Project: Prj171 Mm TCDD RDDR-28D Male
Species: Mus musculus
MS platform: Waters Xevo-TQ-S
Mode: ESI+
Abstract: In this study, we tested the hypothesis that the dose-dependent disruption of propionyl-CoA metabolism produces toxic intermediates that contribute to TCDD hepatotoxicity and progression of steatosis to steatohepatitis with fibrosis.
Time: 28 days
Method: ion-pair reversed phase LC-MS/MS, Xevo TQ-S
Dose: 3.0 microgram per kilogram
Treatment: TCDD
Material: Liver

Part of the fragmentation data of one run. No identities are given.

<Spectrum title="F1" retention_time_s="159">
<mz>150.100 156.100 194.000</mz>
<abundance>0.40 0.03 1.00</abundance>
</Spectrum>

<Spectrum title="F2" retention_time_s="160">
<mz>150.100 194.000</mz>
<abundance>0.24 1.00</abundance>
</Spectrum>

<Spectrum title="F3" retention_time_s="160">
<mz>150.100 156.100 194.000</mz>
<abundance>0.39 0.03 1.00</abundance>
</Spectrum>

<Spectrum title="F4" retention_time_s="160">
<mz>150.100 156.100 194.000</mz>
<abundance>0.41 0.06 1.00</abundance>
</Spectrum>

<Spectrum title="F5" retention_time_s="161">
<mz>150.100 156.100 194.000</mz>
<abundance>0.42 0.06 1.00</abundance>
</Spectrum>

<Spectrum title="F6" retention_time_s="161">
<mz>150.100 156.100 194.000</mz>
<abundance>0.56 0.06 1.00</abundance>
</Spectrum>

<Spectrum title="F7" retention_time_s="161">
<mz>150.100 156.100 194.000</mz>
<abundance>0.66 0.07 1.00</abundance>
</Spectrum>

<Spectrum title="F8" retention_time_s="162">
<mz>150.100 156.100 194.000</mz>
<abundance>0.66 0.04 1.00</abundance>
</Spectrum>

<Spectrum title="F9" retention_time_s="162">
<mz>150.100 194.000</mz>
<abundance>0.33 1.00</abundance>
</Spectrum>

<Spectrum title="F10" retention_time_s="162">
<mz>150.100 156.100 194.000</mz>
<abundance>0.41 0.06 1.00</abundance>
</Spectrum>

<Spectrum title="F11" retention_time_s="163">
<mz>150.100 156.100 194.000</mz>
<abundance>0.67 0.05 1.00</abundance>
</Spectrum>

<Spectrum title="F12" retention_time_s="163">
<mz>150.100 156.100 194.000 208.000</mz>
<abundance>0.64 0.02 1.00 0.03</abundance>
</Spectrum>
